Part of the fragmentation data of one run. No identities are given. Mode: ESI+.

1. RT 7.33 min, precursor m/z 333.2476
145.0674 100; 177.0941 99; 137.0623 68; 162.0704 31; 117.0725 25; 146.0711 10; 178.0975 9; 175.0786 6; 163.0763 6; 115.0570 6;
138.0659 5; 143.0515 5; 189.0942 5; 179.0731 3

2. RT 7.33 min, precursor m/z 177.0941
117.0725 100; 115.0570 83; 145.0674 59; 137.0621 28; 91.0572 28; 116.0622 12; 177.0947 11; 147.0477 9; 164.0493 7; 122.0391 7;
146.0719 6; 136.0550 6; 118.0758 6; 155.0630 5; 119.0517 5; 162.0704 4; 127.0568 3

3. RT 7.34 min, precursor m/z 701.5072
137.0624 100; 177.0942 57; 333.2477 25; 179.0735 15; 138.0658 10; 197.1936 9; 315.2367 9; 178.0976 7; 334.2510 6; 145.0676 5

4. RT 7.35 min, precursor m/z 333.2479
145.0674 100; 177.0942 98; 137.0625 43; 162.0706 31; 117.0724 28; 146.0710 10; 178.0976 9; 175.0785 6; 115.0570 6; 143.0519 5;
163.0762 5; 189.0941 4; 138.0660 3

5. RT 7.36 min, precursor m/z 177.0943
117.0728 100; 115.0568 95; 145.0677 50; 91.0569 28; 137.0624 24; 116.0621 13; 147.0472 10; 177.0951 9; 146.0719 9; 122.0387 8;
119.0510 7; 164.0499 7; 118.0754 6; 155.0622 6; 127.0567 5; 103.0582 4; 162.0713 4; 94.0440 3

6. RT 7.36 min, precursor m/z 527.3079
137.0624 100; 153.0575 100; 179.0735 90; 163.0784 35; 193.0890 28; 217.1258 21; 357.1751 15; 180.0773 11; 147.0470 10; 138.0661 10;
154.0611 8; 233.1216 8; 177.0943 7; 131.0521 6; 185.0998 6; 175.0785 5; 207.1049 5; 167.0742 4; 164.0822 4; 358.1796 4;
194.0928 4; 203.1105 4

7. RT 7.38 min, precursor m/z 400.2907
180.1054 100; 354.2849 50; 400.2908 18; 355.2877 13; 181.1086 10; 372.2947 10; 194.1208 7; 382.2812 6; 152.1102 5; 134.0996 4;
261.1278 4; 220.1369 3; 189.1669 3

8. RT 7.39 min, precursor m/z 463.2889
337.2794 100; 338.2827 24; 127.0180 12; 98.9872 9; 95.0885 8; 155.0132 8; 183.0449 7; 109.1041 6; 201.0563 6; 244.1013 5;
263.2425 4; 137.0621 4; 81.0732 4; 133.1048 4; 121.1040 4; 135.1194 3; 123.1196 3; 147.1199 3

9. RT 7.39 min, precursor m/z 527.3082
137.0626 100; 153.0575 87; 179.0733 79; 163.0787 32; 193.0886 26; 217.1280 18; 368.3011 17; 510.3432 11; 180.0763 11; 357.1767 10;
525.3421 10; 147.0475 10; 511.3218 9; 233.1219 9; 138.0658 8; 154.0606 8; 177.0935 8; 338.2834 8; 131.0514 8; 185.0993 8;
161.0625 6; 164.0800 5

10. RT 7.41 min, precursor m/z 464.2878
337.2793 100; 244.1010 90; 464.2863 41; 338.2828 23; 270.1168 22; 284.1330 18; 446.2763 15; 245.1042 15; 326.1437 14; 95.0885 14;
165.0577 14; 308.1334 13; 127.0182 13; 322.1489 12; 149.1355 10; 133.1049 10; 215.1834 10; 98.9874 9; 198.0954 9; 418.2803 9;
123.0473 9; 155.0141 8

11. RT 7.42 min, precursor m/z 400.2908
180.1050 100; 354.2845 35; 400.2908 19; 137.0627 19; 181.1083 18; 151.0775 16; 182.0846 14; 355.2914 14; 189.1669 8; 194.1214 8;
177.0929 8; 372.2980 7; 215.1832 5; 384.2590 5; 382.2781 5; 138.0581 5; 119.0895 5; 152.0763 4; 152.1072 4; 123.1184 4;
366.2525 4; 233.1933 3

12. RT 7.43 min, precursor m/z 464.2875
337.2793 100; 244.1008 67; 464.2870 23; 338.2828 22; 137.0630 14; 98.9869 12; 95.0881 12; 127.0183 12; 245.1048 11; 109.1040 10;
165.0576 10; 155.0137 10; 270.1170 10; 284.1334 10; 326.1439 9; 149.1353 8; 446.2755 8; 418.2806 7; 121.1040 7; 81.0730 7;
198.0955 6; 263.2415 6

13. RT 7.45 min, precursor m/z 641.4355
622.3939 100; 215.1818 50; 623.4173 44; 638.4216 43; 397.2554 37; 465.3252 35; 624.4241 35; 482.3422 32; 639.4254 31; 137.0618 29;
368.3015 28; 464.3363 27; 354.2824 22; 189.1674 19; 369.2588 17; 233.1949 17; 382.2825 15; 245.1328 15; 350.2911 14; 398.2547 13;
109.1038 13; 447.3410 12

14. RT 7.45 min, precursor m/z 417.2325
194.1210 100; 368.2999 52; 151.0784 44; 417.2315 43; 177.0947 27; 414.3083 27; 138.0575 27; 369.3030 24; 166.0894 24; 195.1249 17;
386.2763 15; 137.0625 15; 415.3088 14; 357.2085 14; 386.3079 13; 300.2363 13; 180.1048 12; 312.2351 11; 196.0989 10; 275.2052 9;
387.3180 7; 340.2338 7

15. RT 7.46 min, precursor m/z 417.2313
151.0786 100; 417.2317 69; 194.1214 50; 177.0948 48; 357.2092 27; 368.3006 23; 275.2061 15; 191.1105 13; 297.1871 12; 414.3068 12;
152.0815 12; 138.0585 11; 166.0905 11; 369.3036 11; 195.1247 10; 178.0979 8; 415.3099 7; 386.3096 6; 386.2776 5; 300.2358 5;
312.2389 5; 358.2136 4

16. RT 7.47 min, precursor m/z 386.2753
166.0892 100; 138.0586 21; 312.2366 20; 386.2761 19; 358.2807 11; 340.2328 10; 167.0929 9; 368.2646 8; 180.1049 7; 137.0626 5;
206.1215 4; 313.2409 4; 189.1681 4; 215.1833 3

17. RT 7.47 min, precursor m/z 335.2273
151.0784 100; 177.0945 47; 146.0756 11; 191.1104 11; 152.0819 8; 178.0983 4; 136.0546 4; 160.0916 3

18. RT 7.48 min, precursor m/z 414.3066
151.0784 100; 177.0946 52; 191.1104 16; 275.2052 14; 152.0818 8; 357.2096 6; 178.0981 6; 146.0755 3; 205.1266 3

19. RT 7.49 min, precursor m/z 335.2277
151.0786 100; 177.0946 43; 146.0755 11; 191.1104 10; 152.0819 7; 178.0981 4; 136.0547 3; 160.0916 3

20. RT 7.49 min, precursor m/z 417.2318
151.0786 100; 417.2314 59; 177.0947 50; 357.2098 22; 275.2053 14; 191.1106 14; 152.0819 12; 297.1875 10; 178.0982 7; 358.2135 4;
276.2084 3; 146.0756 3

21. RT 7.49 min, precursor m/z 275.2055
177.0944 100; 151.0787 62; 191.1102 49; 146.0754 40; 160.0913 24; 176.0865 12; 189.0948 12; 159.0840 12; 205.1261 11; 147.0826 10;
145.0675 10; 174.1073 9; 190.1021 9; 121.0674 9; 162.0711 9; 165.0948 8; 178.0975 8; 275.2059 7; 136.0549 7; 161.0630 6;
131.0522 6; 175.0790 6

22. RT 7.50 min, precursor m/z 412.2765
151.0785 100; 177.0946 53; 191.1106 16; 275.2055 14; 152.0820 10; 178.0981 6; 146.0764 3; 205.1262 3

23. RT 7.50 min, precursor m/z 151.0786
107.0520 100; 105.0367 43; 135.0464 32; 151.0787 22; 108.0591 12; 79.0579 11; 78.0495 10; 90.0500 9; 89.0424 9; 91.0570 8;
93.0367 7; 136.0535 6; 106.0436 5; 77.0419 4

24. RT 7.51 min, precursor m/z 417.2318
151.0786 100; 417.2320 52; 177.0947 48; 357.2102 19; 191.1104 13; 275.2062 13; 152.0819 11; 178.0981 8; 297.1881 7; 358.2127 5;
146.0761 3

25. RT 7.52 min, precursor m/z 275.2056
177.0946 100; 151.0789 65; 191.1103 46; 146.0759 40; 145.0682 23; 160.0916 23; 176.0863 14; 205.1256 12; 162.0704 11; 147.0820 10;
159.0839 10; 189.0950 10; 117.0731 9; 190.1033 9; 178.0977 9; 137.0638 8; 165.0938 8; 175.0783 8; 174.1058 7; 275.2057 7;
121.0673 7; 161.0639 6

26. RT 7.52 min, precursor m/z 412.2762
151.0785 100; 177.0946 51; 191.1100 14; 275.2050 13; 152.0817 10; 178.0982 6; 146.0760 4; 205.1268 3

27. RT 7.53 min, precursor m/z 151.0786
107.0521 100; 105.0364 44; 135.0473 33; 151.0780 31; 89.0406 10; 106.0421 8; 91.0591 7; 108.0615 7; 79.0579 6; 118.0456 6;
78.0516 6; 90.0510 5

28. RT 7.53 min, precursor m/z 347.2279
177.0584 100; 145.0313 82; 149.0630 15; 117.0368 15; 178.0617 9; 146.0340 8; 124.0789 4; 137.0641 3

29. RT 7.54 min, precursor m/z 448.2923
228.1062 100; 402.2863 37; 448.2920 17; 229.1095 16; 403.2889 11; 137.0625 11; 420.2975 10; 242.1228 9; 391.3018 6; 182.1000 6;
302.2545 6; 430.2803 5; 189.1671 4; 107.0520 4; 123.1195 4; 215.1841 3; 131.0516 3; 268.1380 3; 421.3018 3

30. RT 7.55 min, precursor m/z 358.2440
138.0579 100; 137.0628 31; 189.1679 20; 215.1831 11; 119.0882 11; 152.0732 9; 340.2330 7; 131.0519 7; 139.0610 7; 110.0628 5;
177.0948 5; 149.1359 5; 133.1034 5; 154.0533 4; 145.0682 4; 159.1210 4; 147.1202 4; 164.0741 4; 161.1350 3; 163.0783 3;
216.1069 3; 358.2450 3

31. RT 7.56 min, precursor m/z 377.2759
137.0624 100; 131.0522 35; 138.0607 22; 163.0784 20; 189.1683 20; 119.0885 12; 215.1832 9; 177.0944 7; 163.1514 5; 95.0899 5;
133.1050 5; 109.1027 4; 121.1039 4; 148.0392 4; 122.0405 4; 132.0530 4; 145.0690 3; 375.2559 3; 103.0571 3

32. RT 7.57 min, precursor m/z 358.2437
138.0579 100; 145.0680 35; 177.0944 34; 137.0625 22; 189.1673 20; 119.0884 19; 215.1843 12; 162.0706 9; 152.0733 9; 139.0613 9;
117.0727 7; 110.0628 7; 146.0712 6; 133.1041 6; 178.0964 5; 159.1202 4; 149.1349 4; 358.2444 4; 161.1357 4; 147.1196 4;
109.1044 3; 145.1054 3

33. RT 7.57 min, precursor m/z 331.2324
177.0948 100; 95.0881 54; 145.0676 49; 85.1048 29; 151.0771 25; 155.1465 23; 117.0728 18; 81.0732 17; 137.0628 17; 137.1342 14;
71.0886 14; 191.1810 8; 146.0721 7; 178.0975 6; 163.0778 5; 171.1223 5; 157.1041 4; 79.0588 4; 143.0533 4; 136.1184 4

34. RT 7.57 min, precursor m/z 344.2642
326.2533 100; 189.1674 93; 124.0788 83; 150.0950 78; 149.0992 65; 344.2643 64; 215.1830 59; 119.0882 50; 133.1043 42; 233.1941 39;
147.1201 28; 159.1197 26; 121.1039 23; 145.1042 23; 109.1036 19; 131.0881 18; 202.1267 17; 95.0886 16; 137.0992 15; 105.0734 14;
327.2565 14; 149.1348 14

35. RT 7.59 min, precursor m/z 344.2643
326.2535 100; 150.0944 86; 124.0788 80; 189.1675 75; 344.2637 60; 149.0991 58; 215.1834 49; 119.0886 49; 133.1037 40; 233.1942 35;
147.1203 31; 159.1201 27; 145.1042 24; 121.1042 24; 109.1037 22; 202.1260 19; 105.0730 19; 327.2568 18; 131.0882 18; 95.0886 18;
107.0885 16; 137.0993 16

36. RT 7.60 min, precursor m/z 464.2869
244.1012 100; 189.1674 61; 119.0884 34; 215.1835 31; 245.1049 17; 446.2767 16; 190.1712 12; 233.1937 11; 165.0580 10; 464.2847 10;
159.1198 9; 133.1043 9; 270.1177 8; 258.1165 8; 145.1037 7; 149.0990 7; 216.1871 6; 147.1196 6; 161.1360 6; 447.2800 6;
149.1358 5; 191.1825 5

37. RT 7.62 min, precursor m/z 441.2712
137.0626 100; 439.3026 33; 177.0584 23; 231.1409 14; 145.0304 11; 207.1425 10; 138.0654 8; 423.2591 6; 215.1833 6; 158.0842 5;
301.1603 4; 237.1279 4; 282.2251 4; 173.0986 4; 145.1039 4; 289.1828 4; 422.2757 4; 189.1665 3; 149.0975 3; 223.1123 3;
421.2444 3; 178.0629 3

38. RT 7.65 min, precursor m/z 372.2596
152.0736 100; 178.0899 21; 192.1056 19; 372.2597 17; 230.1212 13; 216.1063 11; 153.0769 8; 166.0894 8; 234.1169 7; 354.2483 7;
124.0791 6; 149.1356 5; 189.1677 5; 218.1216 5; 168.0701 5; 95.0887 5; 132.0835 5; 215.1837 5; 133.1039 4; 206.1208 4;
145.1028 4; 119.0872 4

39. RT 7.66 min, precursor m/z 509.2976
137.0627 100; 272.1325 11; 138.0660 10; 418.2800 10; 179.0740 8; 492.3186 4; 137.1355 3; 474.3076 3; 151.0793 3

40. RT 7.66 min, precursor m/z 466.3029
244.1010 100; 448.2927 23; 466.3031 21; 258.1177 16; 245.1051 15; 235.2087 11; 310.1494 10; 215.1834 9; 449.2947 8; 165.0586 8;
109.1043 8; 418.2826 7; 191.1840 7; 137.0631 7; 135.1188 6; 189.1684 6; 324.1649 5; 198.0947 5; 270.1165 5; 451.2999 4;
405.3190 4; 284.1333 4

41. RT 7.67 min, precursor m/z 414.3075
194.1214 100; 368.3013 46; 138.0579 24; 414.3073 19; 195.1245 13; 369.3044 12; 386.3123 11; 208.1377 8; 300.2380 7; 396.2968 6;
148.1154 4; 312.2373 4; 189.1674 4; 234.1532 3

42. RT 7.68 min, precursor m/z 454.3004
454.3001 100; 410.3100 14; 204.1038 12; 411.3129 5; 273.1883 3; 436.2884 2; 452.2847 2; 137.0617 2; 215.1828 1; 189.1672 1;
437.2929 1; 205.1070 1; 109.1042 1; 406.2791 1; 194.1221 1; 392.2975 1; 119.0895 1; 233.1943 1; 237.1264 1; 145.1047 1;
123.1193 1; 394.2763 1

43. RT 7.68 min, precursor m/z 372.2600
152.0734 100; 372.2594 19; 178.0896 18; 354.2479 15; 192.1053 12; 230.1216 11; 153.0769 11; 166.0907 10; 137.0643 9; 215.1818 8;
326.2538 7; 216.1061 7; 119.0879 6; 344.2623 6; 124.0786 5; 218.1220 5; 234.1167 5; 109.1049 5; 355.2509 5; 133.1026 5;
189.1690 5; 145.1063 5

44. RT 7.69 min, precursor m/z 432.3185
194.1213 100; 368.3022 21; 414.3067 20; 396.2961 17; 138.0582 12; 195.1247 12; 220.1368 12; 276.1632 11; 210.1163 11; 272.1678 9;
215.1836 8; 369.3033 8; 386.3139 7; 258.1544 7; 233.1950 6; 208.1368 6; 234.1535 5; 189.1692 5; 415.3101 5; 109.1035 5;
248.1687 5; 137.0627 5

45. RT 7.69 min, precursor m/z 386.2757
166.0897 100; 386.2754 28; 192.1061 26; 206.1216 25; 368.2656 18; 244.1376 17; 248.1328 16; 230.1217 15; 148.0789 12; 136.0784 10;
167.0929 9; 215.1839 9; 232.1374 9; 220.1377 9; 180.1060 8; 189.1677 8; 149.1347 7; 262.1495 7; 358.2805 6; 154.0887 6;
133.1041 6; 218.1206 5

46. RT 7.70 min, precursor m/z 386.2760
166.0897 100; 192.1063 22; 206.1216 22; 386.2760 20; 368.2651 15; 248.1322 14; 244.1381 14; 230.1223 13; 148.0786 11; 167.0928 10;
136.0783 9; 232.1371 7; 215.1842 7; 180.1058 7; 220.1372 6; 149.1357 6; 189.1679 6; 262.1495 5; 358.2802 5; 109.1045 5;
154.0900 5; 137.1355 5

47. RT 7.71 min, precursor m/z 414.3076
194.1216 100; 368.3011 47; 138.0576 23; 414.3074 21; 195.1248 16; 386.3138 13; 369.3048 11; 137.0628 10; 208.1377 10; 189.1678 5;
396.2966 5; 300.2405 5; 151.0801 5; 312.2387 4; 215.1841 4; 177.0952 4; 234.1528 3; 210.1169 3; 148.1154 3; 387.3125 3

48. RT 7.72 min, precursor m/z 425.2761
137.0627 100; 151.0782 19; 221.1573 19; 138.0657 10; 423.3029 9; 177.0942 5; 122.0415 5; 205.1271 4; 222.1648 4; 422.2769 4;
357.2159 3; 141.0928 3; 201.1058 3; 176.0846 3; 163.0801 3; 191.1123 3; 223.1129 3

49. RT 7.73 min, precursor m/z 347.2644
191.1105 100; 176.0869 84; 160.0912 33; 192.1137 10; 124.0782 10; 177.0910 9; 161.0626 9; 151.0789 7; 189.0946 6; 137.0627 5;
161.0966 4; 159.0838 4; 145.0683 3; 203.1106 3

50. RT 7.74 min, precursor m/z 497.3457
497.3438 100; 137.0620 32; 483.3294 30; 354.2862 22; 350.2906 16; 479.3373 16; 159.1198 12; 151.0778 10; 281.1612 9; 189.0961 9;
133.1037 9; 215.1845 8; 494.4430 8; 494.3356 8; 119.0894 8; 359.2003 8; 355.2874 8; 495.3182 8; 282.2258 7; 295.1717 7;
495.3436 7; 234.1544 7

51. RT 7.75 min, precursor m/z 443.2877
137.0627 100; 440.2844 87; 441.2865 47; 177.0575 19; 138.0662 12; 145.0311 11; 237.1273 11; 233.1942 8; 190.0903 8; 424.2874 8;
158.0831 7; 443.2871 7; 179.0733 5; 251.1419 5; 426.2700 5; 273.1888 5; 135.1217 4; 314.2815 4; 151.0749 4; 159.1208 4;
354.1866 4; 422.2751 4

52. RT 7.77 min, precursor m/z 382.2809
215.1835 100; 382.2813 78; 258.1538 54; 137.0624 43; 244.1372 23; 159.1201 21; 145.1045 17; 272.1697 16; 216.1871 16; 180.1044 14;
173.1357 13; 163.0794 13; 259.1577 13; 177.0942 11; 119.0884 10; 133.1045 10; 246.1544 10; 131.0523 9; 189.1676 9; 298.2585 8;
109.1037 7; 147.1206 6

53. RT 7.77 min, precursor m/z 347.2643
137.0630 100; 163.0793 31; 131.0520 27; 345.2457 21; 177.0948 20; 145.0672 18; 191.1101 9; 138.0660 6; 103.0575 6; 176.0874 5;
117.0729 5; 159.0816 4; 122.0394 4; 177.0571 4; 124.0788 3

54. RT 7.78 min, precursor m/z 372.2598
152.0737 100; 354.2488 83; 178.0898 73; 372.2595 36; 189.1677 33; 215.1840 29; 230.1220 23; 233.1942 23; 133.1039 21; 149.0991 21;
119.0885 19; 355.2519 18; 147.1202 15; 216.1059 15; 137.1356 15; 159.1197 14; 192.1055 13; 145.1042 13; 166.0894 13; 132.0836 13;
109.1047 12; 95.0886 11

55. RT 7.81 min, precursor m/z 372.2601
152.0738 100; 189.1677 19; 119.0884 13; 354.2488 13; 215.1833 11; 178.0898 9; 166.0892 9; 124.0786 8; 153.0769 8; 372.2593 7;
133.1039 6; 230.1214 5; 159.1201 4; 149.1355 4; 147.1201 4; 233.1944 3; 216.1059 3; 95.0884 3

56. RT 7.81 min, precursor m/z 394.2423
394.2413 100; 162.0556 60; 189.1681 27; 376.2303 18; 119.0888 14; 215.1833 7; 161.1364 5; 163.0595 5; 377.2309 5; 133.1040 4;
190.1710 4; 137.0634 3; 350.2491 3; 147.1201 3; 368.2997 3; 159.1214 2; 109.1038 2; 190.0506 2; 233.1956 2

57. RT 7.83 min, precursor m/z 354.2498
215.1836 100; 354.2489 61; 230.1220 51; 152.0736 25; 244.1380 23; 159.1196 23; 145.1040 20; 216.1058 18; 216.1871 12; 231.1259 11;
147.1207 10; 173.1362 10; 133.1037 10; 131.0875 8; 119.0878 7; 105.0741 7; 172.1282 7; 189.1650 6; 123.1206 6; 218.1192 6;
137.0630 5; 184.1156 5

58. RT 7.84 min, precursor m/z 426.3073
426.3073 100; 137.0626 43; 290.2529 22; 291.2570 5; 218.1581 4; 138.0660 4; 408.2972 3; 355.1951 3; 302.2531 3; 246.1892 3;
190.1262 2; 215.1838 2; 328.2332 2; 162.0948 2; 232.1728 2; 354.1883 1

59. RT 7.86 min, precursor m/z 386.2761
166.0898 100; 189.1678 100; 119.0887 77; 215.1837 43; 133.1041 18; 159.1204 16; 190.1709 14; 161.1361 12; 145.1046 10; 147.1200 10;
167.0928 9; 368.2651 9; 233.1946 8; 191.1826 8; 120.0918 8; 149.1357 7; 180.1055 7; 216.1871 7; 386.2756 6; 107.0889 5;
173.1360 5; 148.0792 5

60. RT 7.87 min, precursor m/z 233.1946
119.0886 100; 145.1042 49; 159.1214 47; 133.1046 36; 215.1826 32; 189.1678 28; 147.1203 27; 135.1198 20; 131.0878 17; 121.1048 16;
95.0896 14; 117.0725 14; 200.1611 14; 107.0890 12; 173.1363 11; 93.0735 11; 149.1350 11; 160.1247 11; 105.0722 10; 144.0958 10;
175.1498 9; 109.1042 8

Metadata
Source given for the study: food metagenome
Acquired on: maXis
Sample: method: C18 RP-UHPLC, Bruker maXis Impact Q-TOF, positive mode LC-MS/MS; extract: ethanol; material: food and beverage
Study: Global Foodomics dataset 3500
